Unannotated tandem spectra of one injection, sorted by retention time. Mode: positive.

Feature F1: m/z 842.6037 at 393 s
-----
99.0779 = 122
159.1378 = 120
175.1300 = 104
186.1221 = 108
233.1722 = 163
273.1907 = 171
302.2029 = 94
389.2503 = 113
505.3384 = 124
679.4642 = 131
737.4993 = 131
839.6591 = 1000
840.6554 = 661
842.6030 = 288
-----

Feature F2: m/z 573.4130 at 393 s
-----
155.0485 = 70
261.1120 = 108
265.2549 = 86
306.9771 = 72
335.2292 = 83
337.1102 = 135
397.8023 = 72
555.5148 = 70
570.7170 = 413
570.9307 = 86
571.0527 = 903
571.3856 = 386
571.7199 = 228
573.4156 = 1000
-----

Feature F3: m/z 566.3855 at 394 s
-----
121.0602 = 72
137.0570 = 115
138.0514 = 110
157.1014 = 29
163.0686 = 28
179.0701 = 62
193.7664 = 69
249.1853 = 94
276.1967 = 70
277.2020 = 52
291.1954 = 1000
292.1974 = 204
293.2042 = 32
563.3804 = 36
-----

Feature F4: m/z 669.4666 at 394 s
-----
103.0697 = 74
108.0884 = 71
115.1114 = 71
117.0863 = 115
166.1217 = 115
204.1528 = 91
215.1462 = 63
301.2184 = 69
309.2827 = 142
365.1311 = 60
366.1402 = 56
667.5424 = 305
667.7949 = 54
669.4647 = 1000
-----

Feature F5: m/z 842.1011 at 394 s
-----
157.1215 = 59
166.1276 = 51
175.1346 = 140
244.1675 = 85
282.1872 = 47
360.2535 = 82
561.3578 = 51
561.4932 = 55
621.4116 = 56
679.4692 = 64
737.5044 = 65
838.6710 = 60
839.6536 = 1000
842.1058 = 295
-----

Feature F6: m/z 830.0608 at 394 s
-----
117.0876 = 519
175.1297 = 551
186.1214 = 1000
215.1458 = 933
233.1720 = 828
244.1662 = 940
273.1855 = 604
302.2079 = 498
487.3282 = 544
505.3354 = 628
563.3801 = 628
621.4247 = 590
679.4629 = 916
737.5026 = 569
-----

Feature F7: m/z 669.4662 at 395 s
-----
115.0714 = 40
117.0840 = 58
157.1228 = 41
217.0711 = 38
268.0253 = 41
309.2825 = 54
365.1372 = 79
366.1306 = 38
533.8878 = 44
594.8607 = 40
666.5386 = 63
666.9848 = 87
667.5419 = 185
669.4639 = 1000
-----

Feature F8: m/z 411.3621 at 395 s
-----
98.1022 = 356
107.0910 = 368
121.0946 = 414
137.0940 = 299
285.2620 = 437
295.1471 = 333
296.6748 = 379
297.1324 = 322
303.3140 = 299
358.2139 = 345
365.9359 = 345
409.2533 = 425
409.3441 = 471
409.3834 = 1000
-----

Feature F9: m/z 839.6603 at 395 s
-----
117.0838 = 79
157.1162 = 48
159.1353 = 59
175.1301 = 47
186.1234 = 91
291.2150 = 44
310.2819 = 48
447.3021 = 83
621.4076 = 55
762.8995 = 48
795.5334 = 49
835.5195 = 55
836.6924 = 54
839.6578 = 1000
-----

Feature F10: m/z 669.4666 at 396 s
-----
117.0863 = 58
118.0889 = 30
175.1336 = 25
243.1718 = 46
250.1975 = 25
309.2384 = 27
309.2750 = 25
325.2116 = 31
365.1342 = 30
423.3656 = 32
666.9919 = 25
667.4786 = 75
667.5480 = 187
669.4659 = 1000
-----

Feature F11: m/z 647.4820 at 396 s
-----
115.1084 = 125
117.0872 = 209
118.0908 = 30
145.1201 = 36
173.1514 = 48
175.1319 = 115
231.2044 = 24
233.1760 = 29
337.1048 = 1000
338.1065 = 94
639.4659 = 28
643.5350 = 52
644.5136 = 111
645.5067 = 72
-----

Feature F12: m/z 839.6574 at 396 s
-----
108.0847 = 74
117.0865 = 80
133.0738 = 52
175.1300 = 121
387.2794 = 46
389.2484 = 69
406.2242 = 46
447.2893 = 74
505.3387 = 52
505.3801 = 45
564.3923 = 57
669.4714 = 46
679.4595 = 64
839.6579 = 1000
-----

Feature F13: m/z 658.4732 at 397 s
-----
81.0262 = 261
115.1084 = 855
117.0868 = 170
173.1507 = 1000
175.1319 = 188
185.1324 = 506
214.1547 = 419
231.1946 = 211
233.1733 = 220
243.1785 = 460
272.1967 = 163
301.2193 = 306
429.2763 = 220
487.3329 = 166
-----

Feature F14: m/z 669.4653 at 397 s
-----
117.0843 = 30
272.1866 = 19
291.1949 = 17
309.2767 = 28
365.1357 = 57
366.1228 = 28
368.2450 = 19
393.2489 = 19
429.3008 = 20
558.1843 = 22
610.3526 = 18
667.0024 = 55
667.5455 = 165
669.4662 = 1000
-----

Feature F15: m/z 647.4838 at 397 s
-----
115.1099 = 76
117.0871 = 176
173.1517 = 87
174.1407 = 59
175.1303 = 72
231.2024 = 28
233.1709 = 40
283.2691 = 25
291.2180 = 36
337.1050 = 1000
338.1073 = 86
643.5195 = 51
644.5206 = 265
645.5026 = 28
-----

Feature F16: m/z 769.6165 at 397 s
-----
108.0799 = 30
115.9599 = 27
178.9947 = 44
189.1701 = 36
197.0078 = 54
273.1876 = 28
337.1060 = 26
588.5414 = 28
679.4545 = 37
766.5268 = 28
766.6612 = 36
767.4246 = 37
767.5992 = 113
769.6159 = 1000
-----

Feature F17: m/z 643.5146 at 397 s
-----
116.1045 = 59
117.0897 = 122
173.1539 = 53
174.1154 = 58
175.1331 = 147
177.0951 = 45
217.0963 = 46
233.1819 = 56
457.1533 = 46
557.9933 = 48
606.9839 = 46
641.4534 = 112
641.9585 = 50
643.5141 = 1000
-----

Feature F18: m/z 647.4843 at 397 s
-----
101.0934 = 34
115.0728 = 38
115.1067 = 77
117.0874 = 181
118.0911 = 34
173.1511 = 146
175.1314 = 133
233.1738 = 97
291.2136 = 29
337.1043 = 1000
338.1085 = 145
643.5073 = 35
644.5160 = 210
645.5094 = 61
-----

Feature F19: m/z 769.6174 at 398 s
-----
166.1262 = 38
180.9805 = 32
183.1425 = 24
235.1744 = 28
241.2205 = 24
283.2747 = 35
385.9249 = 36
476.8446 = 26
680.2886 = 22
730.4744 = 23
766.6700 = 24
767.3900 = 23
767.6031 = 79
769.6165 = 1000
-----

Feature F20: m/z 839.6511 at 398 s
-----
99.0748 = 32
108.0824 = 29
117.0854 = 36
166.1228 = 26
173.0754 = 40
207.1502 = 28
233.1763 = 44
289.1992 = 28
389.2574 = 26
441.1659 = 27
484.2925 = 34
835.6917 = 26
837.7053 = 49
839.6583 = 1000
-----

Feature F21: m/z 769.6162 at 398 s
-----
117.0865 = 25
157.1073 = 21
166.1257 = 22
175.1335 = 25
177.1015 = 22
197.0075 = 23
213.0041 = 21
234.8203 = 18
543.6946 = 21
765.6581 = 21
766.6719 = 29
767.5097 = 19
767.5948 = 84
769.6179 = 1000
-----

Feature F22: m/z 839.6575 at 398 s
-----
101.0862 = 39
108.0844 = 29
117.0866 = 86
283.2652 = 38
291.2178 = 39
309.2908 = 34
310.2809 = 39
365.1426 = 43
409.7724 = 29
526.8470 = 38
680.6186 = 30
835.7129 = 37
837.5873 = 31
839.6586 = 1000
-----

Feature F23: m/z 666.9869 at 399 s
-----
117.0869 = 464
175.1266 = 386
365.1400 = 479
495.2707 = 586
496.2701 = 322
551.3254 = 743
552.3293 = 307
607.3841 = 1000
608.3964 = 479
663.4495 = 800
664.4620 = 500
664.5540 = 264
665.3696 = 300
665.4567 = 436
-----

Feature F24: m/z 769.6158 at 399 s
-----
101.0547 = 16
137.0993 = 20
235.1274 = 16
243.1518 = 25
284.2735 = 17
300.2277 = 23
309.2931 = 25
355.6991 = 16
411.3528 = 17
523.9507 = 17
706.4855 = 20
766.6072 = 17
767.5900 = 89
769.6177 = 1000
-----

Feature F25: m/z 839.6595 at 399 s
-----
99.0745 = 29
117.0853 = 45
173.0752 = 50
175.1352 = 55
204.1503 = 31
249.1443 = 30
447.2931 = 30
469.1971 = 32
653.5567 = 37
835.6801 = 35
835.7194 = 61
835.8785 = 30
838.0511 = 31
839.6567 = 1000
-----

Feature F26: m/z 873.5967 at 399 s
-----
115.0725 = 88
159.1352 = 71
214.1392 = 53
273.1838 = 138
309.2718 = 62
353.3094 = 47
389.2035 = 48
393.3537 = 47
475.4529 = 43
505.3301 = 50
515.7784 = 57
833.0321 = 48
871.6176 = 53
873.6003 = 1000
-----

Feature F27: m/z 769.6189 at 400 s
-----
89.0566 = 22
115.0709 = 21
157.1223 = 19
233.1759 = 27
253.8525 = 20
283.2672 = 22
309.2737 = 20
349.7809 = 24
445.2917 = 26
458.0478 = 20
747.9897 = 21
767.5958 = 43
767.6929 = 21
769.6187 = 1000
-----

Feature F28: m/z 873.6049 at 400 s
-----
117.0884 = 43
175.0905 = 44
175.1226 = 52
175.1466 = 60
185.0784 = 47
261.1301 = 49
309.2714 = 84
561.3685 = 45
846.9503 = 47
870.5887 = 59
871.1257 = 112
871.3900 = 44
871.6105 = 56
873.6012 = 1000
-----

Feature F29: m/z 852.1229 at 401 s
-----
101.0944 = 262
108.0801 = 287
115.0737 = 251
117.0879 = 1000
137.1050 = 197
157.1184 = 451
166.1237 = 454
175.1304 = 431
204.1537 = 679
233.1737 = 831
262.1944 = 685
291.2164 = 673
349.2588 = 273
599.4509 = 225
-----

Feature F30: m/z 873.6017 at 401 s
-----
244.1641 = 45
309.2793 = 57
313.1929 = 41
447.2889 = 32
503.3502 = 30
505.3361 = 67
795.5521 = 39
870.6411 = 38
871.0846 = 42
871.1226 = 34
871.6091 = 57
871.6795 = 35
871.7151 = 42
873.5981 = 1000
-----

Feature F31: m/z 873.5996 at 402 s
-----
117.0863 = 23
157.1189 = 34
273.1909 = 22
360.2474 = 17
389.2781 = 20
541.2429 = 16
563.3824 = 27
621.4239 = 16
679.4594 = 28
853.5668 = 24
869.6180 = 19
871.1259 = 48
871.6318 = 132
873.5986 = 1000
-----

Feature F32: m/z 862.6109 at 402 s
-----
117.0858 = 603
175.1298 = 555
186.1231 = 461
215.1425 = 408
244.1644 = 515
273.1840 = 365
389.2516 = 419
563.3734 = 403
621.4222 = 493
679.4530 = 277
737.4872 = 325
858.5706 = 509
859.0816 = 1000
859.5777 = 800
-----

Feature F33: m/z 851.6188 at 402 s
-----
101.0930 = 352
108.0851 = 215
117.0873 = 523
137.1047 = 274
157.1221 = 221
159.1357 = 354
166.1259 = 192
175.1299 = 631
204.1534 = 352
224.1721 = 283
233.1747 = 1000
262.1958 = 291
291.2151 = 310
349.2593 = 226
-----

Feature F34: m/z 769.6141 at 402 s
-----
99.0772 = 61
117.0893 = 48
157.1203 = 45
197.0096 = 40
242.1778 = 31
244.1714 = 49
272.2069 = 38
309.2750 = 38
432.0328 = 28
667.3571 = 31
699.1782 = 34
767.6329 = 56
767.6882 = 31
769.6163 = 1000
-----

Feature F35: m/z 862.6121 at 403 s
-----
99.0759 = 502
101.0892 = 471
115.0718 = 583
117.0875 = 586
157.1171 = 425
175.1319 = 773
186.1231 = 649
215.1467 = 730
244.1671 = 770
273.1863 = 920
302.2076 = 914
389.2525 = 463
858.5792 = 727
859.0814 = 1000
-----

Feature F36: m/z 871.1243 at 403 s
-----
156.0994 = 271
175.1256 = 312
186.1232 = 715
360.2629 = 257
389.2628 = 319
505.3427 = 361
563.3718 = 278
737.4894 = 542
795.5388 = 368
840.7380 = 271
868.5741 = 285
868.6412 = 271
869.2028 = 319
871.1176 = 1000
-----

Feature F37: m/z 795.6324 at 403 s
-----
85.0927 = 34
175.1295 = 85
186.1351 = 41
283.2629 = 84
284.2646 = 32
309.2731 = 89
338.1347 = 34
360.2599 = 37
395.3738 = 53
429.3016 = 34
469.3150 = 35
550.9026 = 33
625.3170 = 31
795.6334 = 1000
-----

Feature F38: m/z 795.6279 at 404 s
-----
108.0819 = 48
117.0871 = 38
133.0839 = 31
227.2082 = 42
283.2656 = 47
309.2809 = 53
322.1986 = 33
371.2425 = 30
536.4811 = 35
583.4029 = 37
612.4191 = 29
793.6787 = 31
794.0577 = 69
795.6320 = 1000
-----

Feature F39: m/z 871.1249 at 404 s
-----
117.0891 = 509
157.1231 = 561
206.1388 = 486
244.1645 = 590
389.2518 = 399
505.3083 = 214
563.3820 = 324
621.4081 = 231
679.4134 = 220
679.4655 = 208
737.5024 = 318
751.0916 = 226
795.5496 = 260
871.1206 = 1000
-----

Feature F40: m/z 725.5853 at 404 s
-----
137.1083 = 45
551.3266 = 51
552.3634 = 35
607.3829 = 89
608.3924 = 79
663.4553 = 206
664.4545 = 111
665.4658 = 58
685.4285 = 86
704.4341 = 36
706.1442 = 36
722.5724 = 57
723.5725 = 74
725.5909 = 1000
-----

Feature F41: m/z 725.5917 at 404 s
-----
259.1398 = 33
295.0832 = 38
495.2650 = 40
496.2704 = 33
551.3262 = 88
607.3868 = 125
608.4044 = 59
663.4529 = 326
664.4564 = 155
665.4583 = 75
685.4372 = 96
686.4429 = 86
723.5610 = 106
725.5886 = 1000
-----

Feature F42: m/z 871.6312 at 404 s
-----
115.0711 = 213
175.1314 = 356
186.1226 = 186
207.1227 = 245
387.2350 = 166
389.2691 = 202
447.2863 = 186
505.3353 = 308
563.3770 = 202
621.4238 = 348
679.4579 = 261
795.5398 = 194
853.5703 = 209
871.6193 = 1000
-----

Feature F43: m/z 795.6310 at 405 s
-----
87.0395 = 35
227.1951 = 31
244.1644 = 40
273.1882 = 37
283.2652 = 27
291.1706 = 32
291.8625 = 26
309.2964 = 37
337.1158 = 59
467.3114 = 44
467.8108 = 29
691.7876 = 25
793.6123 = 62
795.6297 = 1000
-----

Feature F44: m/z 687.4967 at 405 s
-----
87.0382 = 250
99.0762 = 244
108.0818 = 261
117.0879 = 969
137.1048 = 273
166.1253 = 548
173.1503 = 304
175.1310 = 406
204.1543 = 202
214.1563 = 506
215.1496 = 287
233.1753 = 423
389.2563 = 253
685.4383 = 1000
-----

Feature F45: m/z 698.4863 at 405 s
-----
115.1081 = 108
117.0823 = 93
173.1511 = 114
247.8417 = 91
283.2670 = 139
337.1051 = 118
422.3070 = 112
438.2884 = 104
438.7963 = 83
447.8387 = 93
603.4081 = 122
694.5690 = 93
695.5945 = 112
698.4818 = 1000
-----

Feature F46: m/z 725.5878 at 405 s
-----
301.8361 = 46
337.1080 = 57
439.2017 = 67
495.2664 = 111
551.3292 = 69
552.3340 = 57
607.3937 = 78
608.4066 = 58
663.4597 = 270
664.4503 = 78
665.4734 = 46
685.4417 = 128
723.5863 = 45
725.5895 = 1000
-----

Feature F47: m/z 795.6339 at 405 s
-----
117.0871 = 31
177.1052 = 25
248.1628 = 24
259.1136 = 24
310.2818 = 32
409.7777 = 23
720.5146 = 30
791.6758 = 44
792.5147 = 31
793.0566 = 26
793.2322 = 38
793.5557 = 26
794.0579 = 37
795.6318 = 1000
-----

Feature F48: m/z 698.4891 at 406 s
-----
99.0776 = 48
108.0879 = 58
117.0868 = 52
173.1517 = 127
185.1343 = 43
229.1510 = 43
247.8343 = 73
283.2621 = 89
438.3019 = 85
655.3554 = 45
695.5767 = 62
696.0095 = 100
696.5834 = 58
698.4828 = 1000
-----

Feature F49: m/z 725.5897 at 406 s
-----
439.2047 = 36
495.2568 = 34
496.2740 = 35
551.3279 = 56
552.3311 = 37
607.3909 = 83
608.3895 = 37
663.4495 = 115
664.4548 = 154
685.4254 = 59
722.5155 = 30
722.5566 = 33
723.5787 = 35
725.5901 = 1000
-----

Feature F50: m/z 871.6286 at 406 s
-----
99.0768 = 283
157.1157 = 512
215.1346 = 325
244.1594 = 458
331.2559 = 277
390.2589 = 247
447.3008 = 362
505.3360 = 500
563.3696 = 573
680.4691 = 283
863.0955 = 265
867.7888 = 241
868.5427 = 235
871.6290 = 1000
-----

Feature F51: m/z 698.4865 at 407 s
-----
81.0255 = 60
115.1085 = 64
175.1279 = 73
207.1449 = 39
248.1620 = 40
267.1755 = 36
337.1036 = 33
338.1075 = 36
409.7672 = 36
447.2836 = 33
621.4187 = 46
696.0219 = 36
696.5189 = 40
698.4877 = 1000
-----

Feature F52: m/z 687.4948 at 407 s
-----
99.0787 = 181
101.0926 = 150
115.1098 = 161
117.0876 = 1000
137.1035 = 425
173.1503 = 365
175.1291 = 321
185.1308 = 179
214.1551 = 179
231.1893 = 133
243.1774 = 308
301.7213 = 208
425.3135 = 164
685.4329 = 467
-----

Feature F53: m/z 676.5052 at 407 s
-----
101.0906 = 57
115.1075 = 113
117.0877 = 163
173.1519 = 120
233.1741 = 87
234.1824 = 42
291.2200 = 58
313.3164 = 41
337.1044 = 648
338.1055 = 84
365.1374 = 1000
366.1378 = 208
367.1463 = 44
674.5007 = 41
-----

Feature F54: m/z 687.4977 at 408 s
-----
99.0769 = 310
108.0824 = 555
115.1077 = 561
117.0882 = 774
137.1017 = 307
173.1518 = 1000
175.1297 = 848
185.1335 = 558
195.1488 = 327
214.1554 = 470
231.1950 = 406
233.1737 = 493
243.1763 = 696
685.4388 = 499
-----

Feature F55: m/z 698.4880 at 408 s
-----
117.0872 = 64
214.1552 = 73
243.1782 = 59
283.2574 = 49
325.2141 = 70
331.2144 = 92
351.2171 = 56
409.2644 = 80
427.2997 = 42
447.2884 = 42
563.3744 = 60
696.0002 = 63
696.5270 = 44
698.4894 = 1000
-----

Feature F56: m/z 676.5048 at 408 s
-----
115.1082 = 72
117.0857 = 196
118.1000 = 42
173.1546 = 87
175.1304 = 66
231.1468 = 30
231.1988 = 26
291.2217 = 29
337.1067 = 585
338.1082 = 67
365.1363 = 1000
366.1379 = 120
399.1259 = 23
663.4598 = 29
-----

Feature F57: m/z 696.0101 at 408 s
-----
176.1328 = 155
272.6958 = 167
302.2107 = 229
337.1089 = 392
371.2392 = 196
419.2294 = 155
448.2983 = 171
466.3374 = 212
496.3369 = 261
554.8857 = 335
679.4592 = 176
693.4899 = 180
693.5632 = 1000
693.7228 = 196
-----

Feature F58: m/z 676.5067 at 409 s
-----
101.0903 = 21
115.0698 = 22
115.1118 = 55
117.0871 = 151
173.1510 = 75
175.1308 = 95
186.1263 = 19
233.1723 = 66
291.2216 = 28
337.1051 = 496
338.1097 = 83
364.9903 = 20
365.1365 = 1000
366.1376 = 140
-----

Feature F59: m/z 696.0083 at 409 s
-----
156.9889 = 353
159.1388 = 618
174.0743 = 431
244.1751 = 451
247.8439 = 431
272.1945 = 500
313.1919 = 392
383.2040 = 392
409.2593 = 431
496.3361 = 539
554.3776 = 422
693.5628 = 1000
693.6108 = 980
696.0115 = 627
-----

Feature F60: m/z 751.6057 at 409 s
-----
137.1037 = 78
166.1292 = 118
175.1308 = 157
217.1017 = 75
233.1698 = 94
273.1964 = 58
317.8929 = 52
330.7458 = 51
679.4513 = 79
706.8149 = 57
749.4974 = 79
749.7165 = 52
750.0535 = 53
751.6081 = 1000
-----

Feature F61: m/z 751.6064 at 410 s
-----
108.0857 = 48
117.0884 = 39
137.1039 = 61
166.1230 = 77
175.1341 = 42
176.8250 = 41
195.1441 = 45
217.9754 = 48
233.1734 = 72
234.1832 = 51
333.2047 = 39
389.2760 = 42
749.5638 = 42
751.6069 = 1000
-----

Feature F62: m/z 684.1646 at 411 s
-----
108.0824 = 359
115.0739 = 310
115.1082 = 424
117.0870 = 490
159.1350 = 252
175.1302 = 286
231.1974 = 207
243.1807 = 210
263.2125 = 186
339.1090 = 355
365.1370 = 697
366.1362 = 452
681.5612 = 1000
682.5683 = 648
-----

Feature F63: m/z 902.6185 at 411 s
-----
125.0969 = 59
287.1262 = 64
345.7281 = 64
713.3918 = 61
837.8242 = 55
891.6259 = 57
898.7075 = 57
899.6155 = 91
899.9515 = 70
899.9991 = 120
900.3877 = 72
900.5556 = 55
900.6273 = 75
902.6220 = 1000
-----

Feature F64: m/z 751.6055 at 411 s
-----
115.0660 = 58
117.0886 = 34
191.1024 = 36
215.8190 = 37
260.1813 = 33
281.8592 = 31
302.2334 = 46
310.2769 = 31
337.1024 = 41
385.2437 = 34
389.2348 = 31
518.6324 = 32
748.2251 = 66
751.6049 = 1000
-----

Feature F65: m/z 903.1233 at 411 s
-----
186.1250 = 59
215.1463 = 54
223.0372 = 77
470.3490 = 59
502.8102 = 59
679.4704 = 64
824.2147 = 61
899.6799 = 77
899.9611 = 81
900.1469 = 97
900.6602 = 118
901.1504 = 71
901.6090 = 345
903.1281 = 1000
-----

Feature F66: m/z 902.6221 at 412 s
-----
175.1241 = 35
237.1316 = 34
337.1052 = 38
365.1338 = 35
447.2981 = 56
507.3581 = 34
644.3651 = 34
795.5356 = 38
899.2848 = 34
899.6319 = 57
899.8054 = 41
900.1523 = 119
900.6422 = 182
902.6210 = 1000
-----

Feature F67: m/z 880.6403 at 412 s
-----
108.0832 = 185
115.0716 = 168
117.0878 = 475
137.1027 = 249
157.1178 = 158
159.1348 = 151
175.1313 = 1000
204.1512 = 205
217.1039 = 296
233.1757 = 465
234.1803 = 141
291.2107 = 212
320.2355 = 151
876.6779 = 141
-----

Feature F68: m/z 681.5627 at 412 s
-----
87.0393 = 16
117.0866 = 29
175.1288 = 53
291.2155 = 32
337.1039 = 556
337.1728 = 16
338.1103 = 89
339.1109 = 18
365.1364 = 1000
366.1389 = 232
366.1830 = 16
369.1576 = 17
679.5387 = 23
681.5583 = 200
-----

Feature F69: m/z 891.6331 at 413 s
-----
117.0872 = 381
157.1170 = 418
175.1297 = 698
215.1526 = 447
233.1752 = 418
244.1697 = 601
273.1860 = 862
302.2077 = 642
389.2593 = 355
621.4214 = 362
737.5003 = 346
887.5928 = 683
888.0977 = 1000
888.6045 = 840
-----

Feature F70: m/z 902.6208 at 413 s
-----
99.0781 = 22
157.1201 = 20
309.2184 = 28
447.2919 = 30
564.3734 = 22
622.4168 = 21
677.4427 = 25
737.5019 = 24
895.1389 = 29
898.6920 = 36
899.6305 = 48
900.1476 = 28
900.6416 = 140
902.6187 = 1000
-----

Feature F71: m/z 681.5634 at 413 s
-----
87.0358 = 16
108.0807 = 22
115.0716 = 18
117.0818 = 22
166.1259 = 18
195.1463 = 24
233.1703 = 23
337.1037 = 372
338.1087 = 135
365.1368 = 1000
366.1397 = 236
367.1304 = 16
679.5354 = 21
681.5694 = 272
-----

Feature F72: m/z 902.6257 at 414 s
-----
117.0893 = 18
215.1505 = 32
233.1817 = 40
302.2059 = 22
388.2415 = 18
503.3264 = 21
679.4719 = 29
788.3990 = 19
900.1369 = 73
900.2770 = 23
900.6530 = 90
901.0039 = 29
901.0980 = 25
902.6248 = 1000
-----

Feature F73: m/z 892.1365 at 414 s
-----
115.0700 = 393
175.1309 = 483
186.1241 = 749
215.1434 = 1000
244.1662 = 396
273.1851 = 691
302.2083 = 383
331.2210 = 456
389.2685 = 426
447.2983 = 396
563.3842 = 453
737.4958 = 463
888.1016 = 453
888.6068 = 862
-----

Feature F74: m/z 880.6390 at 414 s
-----
99.0756 = 252
101.0925 = 521
108.0857 = 244
117.0868 = 386
137.1063 = 374
157.1207 = 279
159.1354 = 312
166.1252 = 327
175.1314 = 566
217.1057 = 209
224.1680 = 202
233.1755 = 1000
262.1902 = 199
291.2179 = 399
-----

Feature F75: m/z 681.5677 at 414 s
-----
97.0637 = 18
108.0801 = 23
115.0720 = 31
117.0876 = 77
233.1748 = 46
337.1042 = 526
338.1070 = 109
365.1360 = 1000
366.1003 = 20
366.1403 = 252
367.1415 = 44
679.5364 = 21
679.5651 = 22
681.5640 = 371
-----

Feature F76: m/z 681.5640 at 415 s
-----
108.0809 = 28
117.0892 = 47
137.1035 = 17
157.1199 = 21
175.1330 = 31
195.1473 = 25
233.1805 = 27
337.1049 = 423
338.1075 = 82
365.1366 = 1000
366.1411 = 151
367.1411 = 30
367.1693 = 16
681.5632 = 352
-----

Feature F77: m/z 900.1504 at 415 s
-----
101.0899 = 406
115.0719 = 376
117.0866 = 474
157.1185 = 444
175.1325 = 391
177.1235 = 368
186.1209 = 654
233.1774 = 346
244.1644 = 511
447.2897 = 511
679.4655 = 383
795.5455 = 789
897.3375 = 308
900.1379 = 1000
-----

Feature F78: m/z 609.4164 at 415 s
-----
117.0890 = 124
137.1037 = 89
163.1479 = 92
175.0686 = 192
191.0038 = 92
209.0796 = 115
213.7878 = 109
249.0653 = 95
267.1593 = 121
343.1759 = 98
529.3963 = 154
530.4016 = 183
606.5035 = 98
609.4151 = 1000
-----

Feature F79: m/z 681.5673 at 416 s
-----
108.0800 = 16
117.0891 = 19
137.1043 = 24
166.1227 = 19
175.1306 = 43
232.1590 = 16
337.1046 = 465
338.1065 = 120
365.1360 = 1000
366.1408 = 190
367.1487 = 23
679.4508 = 17
679.5901 = 23
681.5640 = 546
-----

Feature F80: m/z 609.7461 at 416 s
-----
117.0880 = 159
167.0330 = 90
182.0852 = 94
195.1072 = 90
195.1525 = 99
249.0637 = 90
324.2954 = 101
358.1973 = 106
359.2007 = 94
365.1523 = 97
447.3025 = 127
529.3951 = 129
575.5406 = 99
609.7473 = 1000
-----

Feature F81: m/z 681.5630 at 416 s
-----
137.1021 = 24
166.1238 = 23
175.1314 = 37
233.1741 = 17
337.1041 = 388
338.1092 = 142
339.1079 = 17
365.1357 = 1000
366.1410 = 242
367.1368 = 38
368.1410 = 16
679.4536 = 14
679.5815 = 15
681.5634 = 473
-----

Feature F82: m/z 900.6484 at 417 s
-----
117.0856 = 477
206.1374 = 364
233.1699 = 765
273.2054 = 303
289.6804 = 265
302.2061 = 651
339.0878 = 379
447.2860 = 280
563.3801 = 288
564.3876 = 356
680.4655 = 364
895.6434 = 341
898.1741 = 439
900.6464 = 1000
-----

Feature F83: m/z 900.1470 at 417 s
-----
117.0877 = 200
157.1038 = 174
233.1787 = 144
244.1753 = 161
273.1852 = 371
366.9974 = 108
563.3710 = 229
621.4171 = 125
679.4667 = 197
680.4654 = 121
795.5355 = 174
854.5827 = 128
897.6867 = 144
900.1454 = 1000
-----

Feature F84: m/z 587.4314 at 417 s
-----
87.0408 = 171
108.0805 = 874
117.0892 = 1000
137.1047 = 587
166.1275 = 201
175.1362 = 242
176.1331 = 145
233.1748 = 164
234.1798 = 186
251.1768 = 182
291.2165 = 130
349.2538 = 164
558.0258 = 520
585.4427 = 190
-----

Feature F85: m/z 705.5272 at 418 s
-----
115.0679 = 50
115.1083 = 86
117.0865 = 185
173.1547 = 158
175.1316 = 165
227.2014 = 45
233.1754 = 57
234.1792 = 49
283.2597 = 94
284.2678 = 56
309.2744 = 46
349.2559 = 64
365.1369 = 1000
366.1381 = 234
-----

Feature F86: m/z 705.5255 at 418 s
-----
99.0789 = 104
108.0782 = 95
115.1098 = 168
117.0872 = 236
173.1538 = 102
175.1308 = 85
176.1367 = 74
177.1154 = 56
233.1708 = 70
234.1730 = 57
283.2617 = 127
292.2182 = 70
365.1371 = 1000
366.1431 = 209
-----

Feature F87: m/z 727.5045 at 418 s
-----
185.1362 = 60
289.2407 = 43
309.2805 = 229
310.2892 = 41
365.1325 = 41
427.2979 = 39
664.4452 = 48
665.4573 = 37
685.4492 = 53
725.0385 = 67
725.5007 = 56
725.5842 = 394
725.8242 = 43
727.5049 = 1000
-----

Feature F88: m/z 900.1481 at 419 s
-----
101.0908 = 381
157.1046 = 373
183.0470 = 310
233.1763 = 500
273.1874 = 389
313.1938 = 341
563.3733 = 421
564.3928 = 405
621.4206 = 1000
679.4742 = 428
795.5397 = 349
853.5812 = 373
896.5098 = 349
900.1417 = 730
-----

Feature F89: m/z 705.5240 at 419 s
-----
101.0888 = 45
115.0718 = 54
115.1074 = 206
117.0887 = 143
173.1546 = 123
175.1304 = 94
233.1726 = 117
291.2202 = 85
309.2777 = 65
337.0994 = 39
365.1366 = 1000
366.1421 = 118
621.3833 = 36
672.6782 = 36
-----

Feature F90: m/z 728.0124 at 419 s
-----
207.1435 = 102
236.8797 = 67
272.1944 = 75
309.2769 = 350
310.2809 = 110
404.1679 = 77
661.9730 = 90
664.4518 = 96
665.4612 = 106
685.4478 = 106
725.5288 = 104
725.5869 = 923
726.1840 = 110
728.0074 = 1000
-----

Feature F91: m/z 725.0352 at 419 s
-----
101.0910 = 108
214.1542 = 127
309.2769 = 230
315.2823 = 122
495.2651 = 241
551.3165 = 182
559.4340 = 111
607.3974 = 140
608.3987 = 249
663.4489 = 1000
664.4606 = 320
665.4588 = 164
685.4339 = 262
725.0385 = 132
-----

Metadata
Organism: Homo sapiens
MS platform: maXis
Sample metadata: clinical group: healthy; material: skin
Project: DrugMetabolism
